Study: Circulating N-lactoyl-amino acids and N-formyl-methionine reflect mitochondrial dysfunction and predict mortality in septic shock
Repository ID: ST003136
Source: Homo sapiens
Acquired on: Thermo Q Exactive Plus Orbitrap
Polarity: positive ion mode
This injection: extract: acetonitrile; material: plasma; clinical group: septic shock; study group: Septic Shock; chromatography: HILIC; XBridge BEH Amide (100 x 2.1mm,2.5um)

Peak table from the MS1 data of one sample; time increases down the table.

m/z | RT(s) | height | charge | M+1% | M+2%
542.290 | 241 | 8.1e5 | 1 | 27 | -
522.154 | 241 | 3.7e5 | 1 | 26 | -
554.144 | 241 | 5.9e4 | - | - | -
87.055 | 242 | 9.6e5 | - | - | -
428.301 | 242 | 8.9e5 | 1 | 27 | -
146.060 | 242 | 7.9e5 | - | - | -
104.992 | 242 | 2.5e5 | - | - | -
265.035 | 242 | 1.8e5 | - | - | -
176.038 | 242 | 1.8e5 | - | - | -
158.084 | 242 | 8.6e4 | - | - | -
215.089 | 242 | 8.1e4 | - | - | -
264.123 | 242 | 7.0e4 | - | - | -
118.065 | 244 | 1.1e6 | - | - | -
675.352 | 244 | 3.9e5 | - | - | -
157.076 | 244 | 2.9e5 | - | - | -
462.197 | 244 | 1.5e5 | - | - | -
229.118 | 244 | 8.0e4 | - | - | -
132.081 | 245 | 7.5e5 | - | - | -
565.262 | 245 | 6.5e5 | 1 | 35 | -
130.065 | 245 | 5.1e5 | - | - | -
206.095 | 245 | 4.5e5 | - | - | -
431.169 | 245 | 3.5e5 | - | - | -
170.060 | 245 | 2.8e5 | - | - | -
117.057 | 245 | 2.4e5 | - | - | -
143.073 | 245 | 2.3e5 | - | - | -
189.068 | 245 | 2.0e5 | - | - | -
540.274 | 245 | 1.7e5 | - | - | -
587.244 | 245 | 1.7e5 | - | - | -
273.065 | 245 | 1.6e5 | - | - | -
380.256 | 245 | 1.5e5 | - | - | -
115.054 | 245 | 1.4e5 | - | - | -
142.065 | 245 | 1.4e5 | - | - | -
160.076 | 245 | 1.4e5 | - | - | -
219.076 | 245 | 1.2e5 | - | - | -
517.330 | 245 | 1.2e5 | - | - | -
760.583 | 245 | 9.2e4 | - | - | -
479.202 | 245 | 7.6e4 | - | - | -
91.054 | 246 | 1.1e6 | 1 | 10 | -
144.081 | 246 | 1.0e6 | 1 | 10 | -
759.287 | 246 | 8.1e5 | 1 | 52 | 18
126.012 | 246 | 7.0e5 | - | - | -
453.152 | 246 | 5.4e5 | 1 | 19 | -
297.005 | 246 | 4.8e5 | - | - | -
260.047 | 246 | 3.9e5 | - | - | -
708.359 | 246 | 3.2e5 | - | - | -
138.055 | 246 | 3.0e5 | - | - | -
475.133 | 246 | 2.8e5 | - | - | -
317.102 | 246 | 2.2e5 | - | - | -
337.142 | 246 | 2.0e5 | 1 | 37 | -
74.071 | 246 | 1.9e5 | - | - | -
176.128 | 246 | 1.7e5 | - | - | -
314.149 | 246 | 1.6e5 | - | - | -
758.569 | 246 | 1.5e5 | 1 | 54 | -
268.104 | 246 | 1.3e5 | - | - | -
501.198 | 246 | 1.2e5 | - | - | -
408.179 | 246 | 1.0e5 | - | - | -
515.315 | 246 | 9.9e4 | - | - | -
317.161 | 246 | 8.0e4 | - | - | -
476.174 | 246 | 7.6e4 | - | - | -
607.312 | 246 | 6.3e4 | - | - | -
190.086 | 247 | 1.1e6 | - | - | -
207.113 | 247 | 6.0e5 | - | - | -
121.078 | 247 | 5.5e5 | - | - | -
77.038 | 247 | 5.1e5 | - | - | -
93.070 | 247 | 3.9e5 | - | - | -
781.269 | 247 | 3.0e5 | 1 | 52 | -
102.046 | 247 | 2.8e5 | - | - | -
174.055 | 247 | 2.7e5 | - | - | -
79.054 | 247 | 2.6e5 | - | - | -
148.076 | 247 | 2.6e5 | - | - | -
104.062 | 247 | 2.4e5 | - | - | -
668.400 | 247 | 2.4e5 | - | - | -
436.122 | 247 | 2.3e5 | - | - | -
121.065 | 247 | 2.2e5 | - | - | -
426.285 | 247 | 2.1e5 | - | - | -
164.925 | 247 | 2.0e5 | - | - | -
119.073 | 247 | 2.0e5 | - | - | -
477.213 | 247 | 1.6e5 | - | - | -
105.070 | 247 | 1.6e5 | - | - | -
170.092 | 247 | 1.3e5 | - | - | -
300.134 | 247 | 1.3e5 | - | - | -
475.247 | 247 | 1.3e5 | - | - | -
670.406 | 247 | 1.3e5 | - | - | -
214.143 | 247 | 1.2e5 | - | - | -
413.181 | 247 | 1.1e5 | - | - | -
473.118 | 247 | 1.0e5 | - | - | -
353.170 | 247 | 1.0e5 | - | - | -
584.171 | 247 | 9.9e4 | - | - | -
220.044 | 247 | 9.6e4 | - | - | -
134.118 | 247 | 8.6e4 | - | - | -
120.801 | 247 | 8.5e4 | - | - | -
834.318 | 247 | 8.3e4 | - | - | -
244.063 | 247 | 8.2e4 | - | - | -
782.567 | 247 | 8.1e4 | - | - | -
623.182 | 247 | 7.6e4 | - | - | -
470.095 | 247 | 6.2e4 | - | - | -
247.048 | 248 | 1.2e6 | 1 | 12 | -
136.076 | 248 | 1.2e6 | 1 | 10 | -
253.056 | 248 | 8.9e5 | - | - | -
275.124 | 248 | 5.2e5 | - | - | -
516.274 | 248 | 4.6e5 | 1 | 24 | -
115.075 | 248 | 3.9e5 | - | - | -
590.237 | 248 | 3.6e5 | - | - | -
470.287 | 248 | 3.5e5 | - | - | -
198.062 | 248 | 3.3e5 | - | - | -
593.333 | 248 | 3.1e5 | 1 | 36 | -
631.394 | 248 | 2.7e5 | - | - | -
163.086 | 248 | 2.7e5 | - | - | -
74.024 | 248 | 2.6e5 | - | - | -
397.111 | 248 | 2.6e5 | - | - | -
622.364 | 248 | 2.5e5 | - | - | -
234.167 | 248 | 2.3e5 | - | - | -
547.304 | 248 | 2.1e5 | - | - | -
711.351 | 248 | 1.9e5 | - | - | -
666.386 | 248 | 1.8e5 | - | - | -
440.116 | 248 | 1.3e5 | - | - | -
158.118 | 248 | 1.3e5 | - | - | -
142.087 | 248 | 1.1e5 | - | - | -
452.139 | 248 | 1.1e5 | - | - | -
673.352 | 248 | 1.1e5 | - | - | -
200.140 | 248 | 1.0e5 | - | - | -
226.024 | 248 | 9.9e4 | - | - | -
309.142 | 248 | 9.1e4 | - | - | -
123.084 | 248 | 7.7e4 | - | - | -
224.095 | 248 | 6.6e4 | - | - | -
542.259 | 248 | 6.5e4 | - | - | -
93.022 | 248 | 6.1e4 | - | - | -
757.269 | 248 | 5.3e4 | - | - | -
160.097 | 249 | 1.2e6 | - | - | -
296.149 | 249 | 1.2e6 | - | - | -
86.060 | 249 | 1.1e6 | - | - | -
319.069 | 249 | 7.6e5 | - | - | -
578.338 | 249 | 6.0e5 | - | - | -
448.306 | 249 | 6.0e5 | 1 | 28 | -
446.192 | 249 | 4.4e5 | - | - | -
646.416 | 249 | 4.1e5 | 1 | 45 | -
563.300 | 249 | 4.0e5 | 1 | 58 | -
339.166 | 249 | 3.2e5 | - | - | -
85.028 | 249 | 3.0e5 | - | - | -
651.371 | 249 | 2.5e5 | 1 | 34 | -
794.468 | 249 | 2.4e5 | 1 | 50 | -
297.106 | 249 | 2.1e5 | - | - | -
430.295 | 249 | 2.1e5 | - | - | -
130.050 | 249 | 2.0e5 | - | - | -
120.095 | 249 | 1.7e5 | - | - | -
182.080 | 249 | 1.4e5 | - | - | -
412.285 | 249 | 1.4e5 | - | - | -
676.210 | 249 | 1.1e5 | - | - | -
173.081 | 249 | 1.1e5 | - | - | -
612.218 | 249 | 8.6e4 | - | - | -
149.019 | 250 | 2.5e5 | - | - | -
513.299 | 250 | 1.5e5 | - | - | -
472.327 | 250 | 1.3e5 | - | - | -
462.267 | 250 | 1.2e5 | - | - | -
188.176 | 250 | 8.2e4 | - | - | -
591.317 | 252 | 6.7e5 | 1 | 44 | -
451.136 | 252 | 4.2e5 | - | - | -
632.364 | 252 | 2.4e5 | 1 | 40 | -
141.066 | 252 | 1.1e5 | - | - | -
135.003 | 252 | 8.7e4 | - | - | -
629.389 | 252 | 8.4e4 | - | - | -
204.042 | 252 | 8.1e4 | - | - | -
153.066 | 252 | 7.8e4 | - | - | -
644.399 | 252 | 7.6e4 | - | - | -
112.051 | 252 | 5.1e4 | - | - | -
116.082 | 252 | 5.0e4 | - | - | -
489.299 | 253 | 6.6e5 | 1 | 25 | -
654.229 | 253 | 4.1e5 | 1 | 33 | -
304.161 | 253 | 3.8e5 | - | - | -
326.146 | 253 | 3.1e5 | - | - | -
287.160 | 253 | 2.2e5 | - | - | -
223.021 | 253 | 2.1e5 | - | - | -
451.214 | 253 | 1.3e5 | - | - | -
86.092 | 253 | 1.3e5 | - | - | -
268.009 | 253 | 1.3e5 | - | - | -
760.484 | 253 | 1.1e5 | - | - | -
418.143 | 253 | 1.0e5 | - | - | -
138.013 | 253 | 9.0e4 | - | - | -
256.097 | 253 | 8.8e4 | - | - | -
444.222 | 253 | 8.1e4 | - | - | -
203.139 | 253 | 7.7e4 | - | - | -
583.254 | 253 | 6.1e4 | - | - | -
261.095 | 253 | 5.6e4 | - | - | -
407.189 | 254 | 5.1e5 | - | - | -
390.121 | 254 | 1.6e5 | - | - | -
363.126 | 254 | 1.4e5 | - | - | -
158.093 | 254 | 1.1e5 | - | - | -
597.410 | 254 | 9.1e4 | - | - | -
620.400 | 254 | 9.0e4 | - | - | -
385.207 | 254 | 8.7e4 | - | - | -
124.039 | 254 | 6.2e4 | - | - | -
126.066 | 254 | 4.6e4 | - | - | -
363.162 | 255 | 5.8e5 | - | - | -
115.087 | 255 | 5.6e5 | - | - | -
183.074 | 255 | 3.6e5 | - | - | -
188.092 | 255 | 2.8e5 | - | - | -
146.118 | 255 | 2.6e5 | - | - | -
173.129 | 255 | 2.1e5 | - | - | -
80.948 | 255 | 2.1e5 | - | - | -
329.142 | 255 | 1.8e5 | - | - | -
